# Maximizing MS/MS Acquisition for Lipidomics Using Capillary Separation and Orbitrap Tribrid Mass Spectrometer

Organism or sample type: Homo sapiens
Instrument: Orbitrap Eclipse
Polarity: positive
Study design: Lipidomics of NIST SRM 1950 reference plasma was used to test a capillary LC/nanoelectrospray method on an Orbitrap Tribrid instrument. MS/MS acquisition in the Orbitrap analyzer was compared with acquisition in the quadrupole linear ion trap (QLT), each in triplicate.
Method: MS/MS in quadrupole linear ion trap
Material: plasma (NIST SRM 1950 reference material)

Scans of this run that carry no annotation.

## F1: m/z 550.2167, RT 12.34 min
149.9121; 200
150.8580; 191
167.0680; 348
167.9930; 228
220.9681; 459
222.0131; 544
223.0520; 621
224.1920; 269
224.9200; 295
226.0810; 555
227.1390; 335
228.0130; 296
239.0291; 1000
239.7810; 244
240.1620; 427
240.9931; 555
241.9741; 316
284.1931; 185
296.1750; 200
297.0370; 281
298.0950; 177
300.0190; 455
301.0510; 259
302.1431; 308
316.0041; 181
356.0740; 223
371.0040; 199
372.3170; 372

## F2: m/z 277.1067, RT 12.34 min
57.0240; 532
57.9610; 231
59.9810; 324
80.9560; 115
84.0260; 108
92.9670; 116
95.0471; 190
105.0630; 99
109.1290; 115
120.1051; 103
121.0690; 104
123.0370; 109
128.0540; 102
131.1550; 100
133.0191; 199
134.0800; 305
140.1551; 90
148.0070; 143
157.9570; 145
164.9990; 215
165.9150; 200
172.1301; 241
175.9450; 96
193.9690; 98
218.1330; 123
221.0931; 260
222.1160; 1000
236.0800; 381

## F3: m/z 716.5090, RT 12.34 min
68.9911; 76
89.0401; 70
101.0270; 902
119.0690; 236
123.0680; 149
125.0881; 111
126.9800; 73
155.0380; 144
164.8680; 137
189.0990; 182
207.1300; 90
214.0731; 74
225.1651; 82
226.2310; 102
227.0710; 72
242.2690; 80
256.2331; 91
285.0401; 501
302.3630; 1000
398.4491; 76
406.3180; 100
438.0481; 224
487.0710; 79
500.4750; 77
569.1020; 77
609.7960; 71
656.0231; 76
698.4811; 123

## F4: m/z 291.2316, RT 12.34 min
56.9180; 429
71.0150; 111
81.0790; 116
89.0610; 87
95.1110; 160
105.0770; 302
119.1201; 115
120.9930; 1000
123.1190; 231
133.0860; 86
135.0310; 109
144.8800; 78
149.0600; 138
161.0391; 84
163.0640; 135
165.0081; 119
175.1490; 100
179.0401; 135
190.9461; 74
193.1561; 83
197.0900; 400
203.2120; 94
213.1750; 79
231.0451; 87
233.1260; 94
243.1860; 270
245.0510; 89
273.2010; 235

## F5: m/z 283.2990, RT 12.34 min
54.9481; 115
56.9730; 23
68.9971; 24
88.0480; 374
107.0960; 28
119.1320; 92
135.1020; 24
136.0510; 22
142.1290; 1000

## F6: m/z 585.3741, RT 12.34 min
69.0351; 298
102.0880; 674
119.1161; 359
121.0411; 233
122.9660; 897
127.0620; 219
170.1630; 428
171.1670; 288
183.9360; 571
202.1071; 903
215.8260; 229
216.1740; 335
271.0720; 218
284.0991; 943
284.9481; 171
371.2610; 666
373.4150; 182
385.1130; 245
435.1830; 195
437.1121; 1000
467.1640; 371
478.3200; 192
479.5701; 165
525.0190; 215
526.8240; 302
539.1580; 277
541.2631; 297
567.2750; 425

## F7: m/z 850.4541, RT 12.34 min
119.0570; 1000
120.0240; 616
135.1101; 475
136.0681; 205
150.9740; 184
203.2161; 150
239.0221; 146
239.9830; 157
283.9780; 303
317.9590; 129
357.3240; 132
358.8400; 135
363.1200; 151
416.1251; 128
419.1711; 359
438.3020; 220
477.0211; 231
478.3450; 155
503.0891; 132
644.4420; 131
662.2950; 149
664.3370; 231
726.7810; 168
744.4050; 148
748.9020; 208
754.4991; 174
832.4880; 136
841.9340; 153

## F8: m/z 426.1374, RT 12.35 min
57.0091; 94
71.1011; 137
81.0141; 41
97.1161; 32
121.0100; 133
133.0710; 41
139.1461; 297
149.1250; 31
157.0531; 27
166.9731; 22
185.0851; 248
203.0840; 1000

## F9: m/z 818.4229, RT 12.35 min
97.0860; 497
121.1041; 502
135.1110; 619
141.1500; 228
147.1880; 208
217.1430; 269
312.0470; 268
346.2380; 314
359.3720; 307
384.1781; 227
403.1200; 233
404.2600; 353
407.9450; 208
415.3880; 1000
418.9620; 548
437.4130; 757
439.1990; 252
440.2190; 355
536.1270; 283
540.1511; 334
568.4830; 545
571.5041; 213
633.1690; 212
637.6520; 260
703.3450; 254
709.6381; 215
768.5671; 369
801.3290; 370

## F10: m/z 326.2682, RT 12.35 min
57.0011; 536
58.9610; 1000
70.9800; 184
81.0781; 117
85.0600; 139
88.0341; 398
95.0210; 175
99.0751; 179
105.0431; 104
111.0480; 108
115.0190; 97
117.0940; 152
121.0551; 317
123.0581; 188
131.0551; 103
165.0680; 156
182.9581; 312
184.1280; 98
209.1120; 232
210.0940; 363
210.8680; 111
237.0480; 121
237.9650; 510
269.9940; 148
290.1741; 97
298.1940; 165
308.3140; 120
309.1510; 96

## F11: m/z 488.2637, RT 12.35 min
68.9641; 21
74.0861; 894
119.1261; 1000
129.0511; 30
133.1040; 22
135.0260; 202
147.0130; 24
281.1031; 44
415.2780; 68

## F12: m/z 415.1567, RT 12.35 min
107.8780; 43
109.8420; 36
129.0880; 83
133.1541; 687
135.1440; 1000
147.0450; 35
151.0430; 38

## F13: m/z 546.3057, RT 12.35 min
68.9701; 27
80.9360; 25
83.1200; 30
86.0340; 31
89.0820; 30
90.0350; 179
110.9640; 46
114.1370; 113
115.0630; 32
119.0440; 1000
127.1481; 23
129.0570; 58
130.0880; 53
132.0430; 785
132.9190; 44
135.0480; 130
143.1670; 32
146.9620; 32
202.0500; 51
325.9341; 26
336.8060; 31
372.1631; 24
400.0730; 22
413.3271; 34
415.2480; 61
461.0040; 27
528.3450; 60
529.3071; 31

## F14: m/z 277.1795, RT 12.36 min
57.0090; 379
57.9081; 132
69.0020; 108
81.0730; 173
83.9590; 76
99.1290; 63
100.0940; 119
101.0321; 87
108.0500; 83
108.9181; 96
133.1420; 437
134.0091; 403
137.0710; 109
138.0131; 129
149.0130; 107
150.9110; 61
152.0760; 77
157.1430; 77
165.0820; 293
165.9690; 407
175.2221; 83
176.0731; 115
204.2511; 95
220.9170; 433
222.0400; 1000
232.0740; 97
236.1520; 381
260.9640; 70

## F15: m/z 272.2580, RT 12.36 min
55.0270; 65
56.9510; 103
58.0440; 154
69.0321; 90
70.0530; 36
71.0560; 90
73.9960; 26
82.9680; 74
85.0750; 44
86.0150; 62
88.0770; 36
88.9980; 30
100.0420; 264
106.9881; 47
109.1290; 57
118.9880; 53
123.1030; 62
133.0150; 49
135.0070; 40
143.0900; 28
158.9050; 28
174.0471; 30
194.9761; 64
202.1040; 42
219.1121; 39
229.1261; 43
230.0341; 86
254.1610; 1000

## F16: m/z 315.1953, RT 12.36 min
54.8990; 740
56.9570; 517
71.0370; 250
80.9930; 387
81.9430; 152
90.9880; 732
92.0600; 496
93.1200; 280
95.0610; 183
97.0830; 329
101.0720; 142
102.0940; 175
111.1041; 167
121.0510; 514
133.0750; 274
139.0831; 955
149.0990; 1000
149.9990; 252
159.0420; 228
185.0430; 264
187.0341; 839
189.0880; 141
203.1610; 750
225.0760; 364
226.0121; 819
227.1650; 295
269.2420; 144
297.2721; 233

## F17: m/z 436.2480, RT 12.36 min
68.8990; 73
78.9661; 56
87.9300; 57
96.9790; 93
98.9670; 61
112.9260; 83
119.0500; 1000
120.1190; 852
121.0710; 594
122.0660; 72
135.1070; 275
136.0180; 239
137.0250; 209
139.0440; 71
142.9950; 94
146.9410; 59
149.0561; 61
152.0100; 113
186.9910; 56
194.9991; 67
202.0941; 52
232.1071; 73
239.0030; 59
284.1901; 81
302.0520; 57
323.0570; 54
418.3841; 54
419.0740; 82

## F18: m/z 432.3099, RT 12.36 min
135.1330; 1000
147.0410; 132
281.1360; 150
415.2390; 71

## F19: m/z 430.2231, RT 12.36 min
56.8900; 36
69.0730; 42
72.9820; 205
81.0450; 78
90.9360; 151
99.0290; 159
100.0271; 43
107.0711; 39
119.0770; 1000
120.1261; 82
133.0681; 593
134.0150; 282
135.0011; 200
140.0841; 38
145.0290; 68
149.0080; 83
149.9631; 49
159.1100; 92
166.8991; 47
176.1840; 58
202.0321; 49
216.0390; 792
242.0611; 52
279.1130; 146
341.8680; 52
344.0070; 37
359.0320; 231
359.9820; 556

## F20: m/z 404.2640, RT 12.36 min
73.0770; 96
91.1010; 292
98.9920; 347
100.0000; 136
119.0291; 106
149.0110; 135
150.9720; 120
167.0260; 191
184.1431; 105
220.9171; 237
223.1001; 435
225.0800; 665
226.0250; 254
227.0040; 1000
228.9001; 164
239.2270; 245
240.1620; 149
241.1120; 611
282.9960; 110
295.2080; 171
296.0911; 161
297.1060; 594
299.1470; 147
300.0750; 92
301.0320; 439
315.1220; 170
331.1041; 543
387.2820; 210

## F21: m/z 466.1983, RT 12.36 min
69.0320; 202
80.9731; 160
83.0420; 200
91.0521; 248
119.1161; 924
123.1230; 160
133.1260; 257
135.1490; 364
152.9341; 474
158.8640; 178
167.1921; 141
168.9440; 701
179.1730; 158
191.1400; 214
202.0831; 188
215.9611; 236
325.0321; 197
332.1901; 269
337.0500; 157
344.8370; 180
362.0410; 302
362.8670; 201
363.2400; 175
393.0811; 1000
393.4821; 206
410.2501; 144
448.3800; 255
449.1091; 401

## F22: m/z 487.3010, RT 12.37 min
72.9920; 104
83.9641; 222
88.0951; 112
88.9310; 161
97.1351; 121
102.1120; 305
119.0970; 1000
123.0860; 433
133.1380; 212
137.0111; 102
140.0400; 181
142.1111; 603
164.0361; 124
173.1051; 126
174.2020; 322
185.1910; 126
202.0551; 98
203.1460; 203
227.0650; 118
239.0061; 127
255.2010; 93
273.1080; 158
305.0590; 98
318.7100; 102
345.2040; 109
387.2451; 283
416.0481; 166
469.2451; 424

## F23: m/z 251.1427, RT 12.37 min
54.9221; 234
57.0310; 1000
66.9991; 266
69.0660; 667
71.0510; 197
81.0180; 675
83.1060; 338
84.9821; 214
88.9811; 239
95.0400; 722
99.0611; 838
107.0860; 197
109.1080; 651
119.1261; 495
121.1360; 208
125.0981; 185
137.1340; 298
140.9341; 726
147.0721; 289
151.1671; 320
174.9251; 240
179.2270; 423
193.1600; 236
195.1420; 190
197.0860; 907
207.2400; 286
229.0171; 268
235.0990; 989

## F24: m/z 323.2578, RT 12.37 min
56.9410; 383
70.9901; 339
83.0780; 326
95.0420; 580
97.0521; 500
99.0070; 554
109.0631; 644
120.9581; 501
123.0710; 691
125.1101; 365
129.1710; 301
133.0830; 1000
134.9240; 473
136.9760; 313
144.9881; 340
147.1090; 350
151.0040; 303
161.1140; 407
191.0950; 363
193.0941; 306
207.0641; 413
212.9880; 514
226.9551; 318
259.1391; 397
263.2560; 736
281.1040; 396
287.2790; 724
305.1690; 616

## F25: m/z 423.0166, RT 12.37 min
81.1110; 352
83.0140; 388
111.0690; 235
121.0090; 844
123.0341; 883
133.1251; 408
143.0960; 1000
164.9430; 372
195.0900; 264
202.0300; 689
202.9710; 620
215.9520; 283
216.2600; 427
225.1880; 591
240.0820; 994
243.0061; 503
259.0970; 442
284.2381; 741
284.7210; 288
285.0580; 754
302.9810; 265
303.7570; 233
327.1280; 277
363.4191; 295
385.3330; 261
386.1591; 374
405.0600; 633
405.4650; 306

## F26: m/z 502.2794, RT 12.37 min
88.0851; 1000
89.0670; 184
119.1431; 170
120.0910; 68
135.0800; 27
299.0551; 26

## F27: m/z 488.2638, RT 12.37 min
74.0480; 778
75.0270; 147
119.0971; 1000
120.1271; 309
129.0280; 29
135.0461; 232
136.0970; 70
147.0110; 23
281.0240; 30
282.1570; 27
415.3090; 52
416.1640; 52

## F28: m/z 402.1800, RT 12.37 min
73.0530; 111
91.0190; 152
99.0461; 1000
100.1150; 348
119.0841; 289
120.0640; 254
123.1191; 70
129.0190; 82
149.0740; 208
150.0030; 129
157.0231; 80
167.1641; 192
168.0040; 102
171.1170; 185
185.0270; 88
221.0571; 342
222.1140; 504
225.0970; 695
225.9850; 994
227.0350; 171
228.0640; 253
239.0710; 473
240.0361; 574
295.0771; 242
296.0901; 747
300.0430; 399
314.1460; 271
385.2711; 117

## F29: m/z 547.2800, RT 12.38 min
97.0910; 21
101.0780; 22
113.1550; 24
114.9450; 33
116.0500; 98
119.1350; 163
120.0730; 63
123.1081; 32
132.0750; 33
133.0211; 1000
134.0230; 556
134.9420; 26
246.2640; 22
321.9350; 21
343.2631; 26
369.0410; 30
437.1151; 25
529.8370; 26
530.3830; 25
531.2061; 23

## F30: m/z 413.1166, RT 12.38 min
81.0950; 28
83.0340; 24
85.0100; 26
119.0780; 1000
123.0050; 35
129.0160; 41
133.1521; 374
135.1320; 78
149.0880; 22
198.9761; 22
202.1790; 21
301.1470; 25

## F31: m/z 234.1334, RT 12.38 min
44.9600; 287
54.9720; 142
56.9291; 151
68.9861; 64
81.0810; 50
83.0160; 119
85.1211; 47
89.0790; 43
93.0430; 53
99.0030; 61
99.9370; 37
101.0200; 69
111.0160; 509
113.9631; 55
119.0791; 40
122.0830; 54
128.1010; 46
146.8701; 80
155.0670; 508
160.1881; 96
171.8230; 37
173.0990; 1000
177.9810; 62
192.2481; 40
199.1410; 141
206.0431; 109
215.9131; 97
217.0750; 822

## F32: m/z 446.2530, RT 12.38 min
71.0650; 21
98.9840; 24
111.0410; 27
119.0120; 118
120.0611; 61
129.0211; 53
133.0811; 1000
134.0080; 37
135.0630; 86
146.9561; 44
148.9770; 60
149.9500; 29
150.9850; 94
279.1170; 157
297.1780; 197
361.9330; 30

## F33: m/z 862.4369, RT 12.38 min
106.8710; 112
114.9350; 96
119.1161; 1000
121.1490; 91
183.0430; 266
217.0480; 98
278.7740; 130
342.9490; 116
350.2810; 204
366.2891; 91
379.3551; 173
414.3520; 93
415.1860; 145
439.1171; 133
450.0170; 91
450.4640; 126
514.9370; 92
566.7390; 160
604.9970; 169
618.7210; 105
628.3720; 152
635.5930; 132
724.3021; 203
728.5511; 181
766.4630; 92
816.7330; 99
826.9310; 135
827.4380; 103

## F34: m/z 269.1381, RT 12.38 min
54.8950; 377
56.9611; 208
59.0781; 45
68.9550; 141
71.1010; 211
83.0760; 73
90.9391; 112
95.1021; 100
96.1340; 72
97.0640; 52
99.0290; 1000
100.0710; 566
105.0101; 50
109.1141; 86
110.1020; 68
110.9660; 50
119.0220; 254
121.0180; 98
123.9680; 48
135.1491; 84
139.0890; 49
153.1631; 67
158.0670; 156
164.2050; 47
196.0860; 46
210.2030; 63
228.0250; 95
238.0241; 68

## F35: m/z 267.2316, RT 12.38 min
57.0220; 1000
68.9670; 408
71.0331; 253
81.0920; 378
85.0580; 325
95.0331; 590
97.0380; 294
99.0130; 415
101.0080; 302
107.0340; 228
109.0340; 482
111.1520; 301
113.0810; 258
119.1310; 246
121.1350; 222
123.0830; 499
133.0150; 576
137.0240; 242
151.0560; 278
161.0050; 232
165.0680; 246
169.1080; 216
193.0031; 214
207.0500; 393
225.2720; 248
239.1930; 347
248.8460; 252
249.2080; 530

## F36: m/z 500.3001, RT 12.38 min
86.0471; 1000
87.0281; 248
102.1091; 76
117.0600; 85
119.1551; 212
123.0311; 59
126.9340; 41
143.0540; 64
182.0910; 55
185.0591; 89
210.9101; 47
223.0580; 51
236.9920; 52
251.1210; 65
315.3410; 67
325.6941; 41
327.3040; 94
327.9680; 76
337.2860; 46
357.9430; 41
395.1911; 55
401.1330; 54
401.4420; 58
441.1960; 74
450.2331; 88
455.1971; 84
469.1310; 70
483.0871; 42

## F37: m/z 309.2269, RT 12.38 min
54.9220; 42
56.9250; 67
67.0330; 61
68.9951; 45
71.0280; 71
73.0591; 218
81.0511; 46
84.8890; 52
91.0820; 167
93.0291; 41
95.0190; 50
97.0730; 62
107.0981; 44
111.0731; 55
113.0260; 39
123.1251; 75
133.0750; 85
148.9460; 49
161.1060; 71
181.0841; 40
208.9851; 72
221.0831; 852
225.0170; 405
227.1241; 83
239.0970; 1000
251.0020; 41
265.0730; 75
293.2621; 52

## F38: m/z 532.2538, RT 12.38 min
73.0250; 100
74.0341; 37
90.9600; 42
102.0310; 58
111.0940; 35
118.0350; 317
119.0940; 1000
120.0970; 330
123.1510; 46
133.0040; 32
135.0630; 32
148.9641; 177
167.0220; 124
216.1950; 42
220.9960; 386
225.0760; 312
227.0821; 53
239.0760; 456
281.1410; 52
284.8771; 38
292.9520; 33
295.1371; 88
299.0400; 192
312.9701; 45
369.1020; 71
399.2950; 37
473.2570; 48
515.3610; 36

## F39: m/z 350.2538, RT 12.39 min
55.8980; 64
56.9250; 77
68.9500; 55
81.0880; 156
98.9911; 235
102.1320; 69
105.0060; 94
112.9780; 53
119.1380; 92
123.0470; 250
135.0951; 72
140.9740; 61
142.9960; 313
144.9131; 102
147.1861; 109
148.1300; 75
148.9310; 56
156.9840; 55
159.1211; 55
171.0970; 1000
184.1191; 62
202.0720; 214
216.1400; 177
218.1230; 70
227.2070; 64
230.1941; 82
232.2271; 57
249.9610; 58

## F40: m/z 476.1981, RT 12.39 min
102.0971; 361
123.0610; 627
149.0081; 271
151.0261; 188
166.9861; 171
167.9711; 206
184.1051; 300
202.0610; 1000
222.1090; 215
223.0720; 226
225.9550; 151
227.0630; 158
227.8961; 199
240.1600; 318
241.0940; 318
242.0161; 245
284.0890; 292
284.7230; 604
285.3240; 187
298.0940; 254
300.0300; 276
300.9970; 358
302.1440; 329
311.6861; 165
334.6800; 294
345.1941; 190
371.9900; 279
412.2910; 334

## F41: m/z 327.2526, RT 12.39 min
55.0830; 49
56.9211; 93
66.9710; 52
68.9510; 52
81.0140; 51
94.9610; 142
98.9650; 1000
111.0330; 60
123.1401; 65
128.9550; 43
137.0461; 59
151.9911; 64
153.0540; 258
163.0091; 51
164.9070; 43
169.0841; 47
171.0831; 87
174.9111; 115
196.9811; 54
215.1391; 85
227.9841; 55
229.0180; 80
232.8010; 64
233.1261; 319
242.8960; 50
251.0220; 202
291.1601; 58
309.1680; 61

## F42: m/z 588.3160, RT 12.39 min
74.0501; 35
89.0320; 52
100.0880; 135
119.1030; 153
123.0231; 47
133.1190; 69
135.0370; 28
153.0561; 38
155.1141; 79
172.9931; 309
174.0500; 1000
188.9420; 36
196.9310; 28
209.1680; 30
227.1431; 173
228.9870; 79
377.2951; 34
381.2160; 133
383.0851; 136
383.4471; 28
399.3271; 298
399.7220; 33
525.3661; 29
553.0320; 52
553.3430; 96
556.1380; 32
570.2281; 34
571.1440; 31

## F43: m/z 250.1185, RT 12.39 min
56.9550; 499
58.9570; 403
70.9840; 181
78.9780; 213
81.0020; 1000
84.0821; 216
87.9380; 318
95.0410; 318
96.1211; 227
99.1281; 262
101.0520; 531
107.0481; 202
109.0920; 250
119.1000; 248
121.0250; 213
123.1480; 264
124.0980; 196
131.0340; 174
144.9690; 178
150.0210; 183
161.0610; 260
190.0290; 234
194.0630; 810
202.0741; 220
204.2020; 310
206.1131; 261
222.1140; 274
232.0891; 411

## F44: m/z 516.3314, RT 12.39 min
85.1021; 74
100.0750; 24
102.1240; 1000
103.0790; 247
119.0421; 230
120.0670; 100
123.1040; 21
135.0340; 34
202.0630; 23
221.0551; 25
285.2510; 20
416.1901; 40
471.1490; 23

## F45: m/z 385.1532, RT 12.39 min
56.9470; 24
71.0750; 25
72.9840; 29
82.9940; 68
91.0400; 29
101.0021; 32
119.1240; 44
120.1330; 22
149.1120; 38
150.9910; 23
166.9960; 25
175.0491; 230
221.0730; 26
223.0460; 62
225.0770; 90
226.0350; 37
227.0460; 187
231.0680; 71
239.1091; 54
241.1070; 59
275.0830; 103
297.1830; 22
301.0000; 36
331.1790; 1000

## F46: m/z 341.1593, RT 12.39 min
54.8920; 148
56.9730; 25
57.9721; 36
71.0850; 27
73.0591; 1000
75.0050; 37
81.0750; 75
82.9340; 30
85.0080; 55
88.1090; 28
91.0250; 954
95.1170; 29
99.0041; 937
107.1200; 58
123.1001; 101
133.0550; 49
161.1260; 65
176.9940; 159
183.1811; 30
193.0250; 26
202.0671; 38
217.2160; 34
239.1601; 30
295.1880; 36
299.1641; 67
305.1950; 30
323.1771; 141
324.9670; 377

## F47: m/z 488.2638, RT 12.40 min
58.0040; 38
68.9650; 36
74.0561; 623
75.0630; 183
75.9991; 188
99.0070; 108
102.0750; 70
119.0751; 1000
120.0861; 395
123.0661; 29
130.1281; 25
133.0430; 57
135.0131; 232
136.0730; 81
147.0591; 29
282.0590; 24
390.2701; 35
415.1500; 26
416.2161; 34
417.1451; 52

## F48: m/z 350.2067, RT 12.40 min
56.9550; 320
58.9271; 213
81.0820; 420
84.0230; 222
85.1110; 255
101.1011; 711
102.0540; 607
106.9731; 171
119.0301; 769
123.1141; 921
133.1600; 506
135.1770; 235
143.1521; 297
164.9901; 221
171.0350; 267
184.1850; 472
188.9931; 269
193.1660; 484
202.0721; 1000
219.2270; 350
228.1180; 506
234.0641; 174
284.8391; 209
293.1170; 210
295.0621; 196
315.1770; 246
317.9661; 187
333.1580; 358

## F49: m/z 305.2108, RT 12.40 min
56.9220; 132
58.0670; 223
68.9670; 162
71.0510; 160
81.0560; 182
91.0201; 330
96.9661; 146
102.1161; 134
109.1490; 165
112.1050; 191
119.0160; 135
123.1460; 256
133.1440; 162
134.9260; 162
147.0391; 149
164.0440; 1000
175.0550; 200
189.2050; 138
196.9801; 147
203.1800; 162
213.1790; 202
227.1490; 354
231.0250; 229
235.1520; 157
241.1590; 246
245.1610; 334
259.0960; 344
287.1560; 405

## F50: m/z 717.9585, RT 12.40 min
80.9180; 417
83.9980; 165
99.9660; 204
102.0370; 256
123.0380; 251
201.9740; 1000
207.0280; 189
255.8780; 213
284.2080; 190
334.6790; 357
353.1000; 331
377.8100; 230
380.1541; 165
386.9030; 276
416.6700; 179
422.8110; 171
437.1541; 635
453.8130; 414
459.0301; 251
461.1040; 255
469.1410; 261
485.5080; 282
534.1151; 177
545.1041; 236
650.9031; 179
653.4730; 175
668.0340; 250
687.6200; 240

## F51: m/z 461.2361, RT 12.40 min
91.0660; 22
119.0220; 1000
120.1050; 439
123.0300; 22
129.0850; 27
135.1360; 194
136.0630; 126
149.0260; 42
167.1181; 32
221.1231; 28
224.9430; 49
226.9261; 33
239.0730; 43
241.0250; 37
281.1500; 31
282.1770; 29
299.0510; 36
301.0060; 46
416.2271; 68
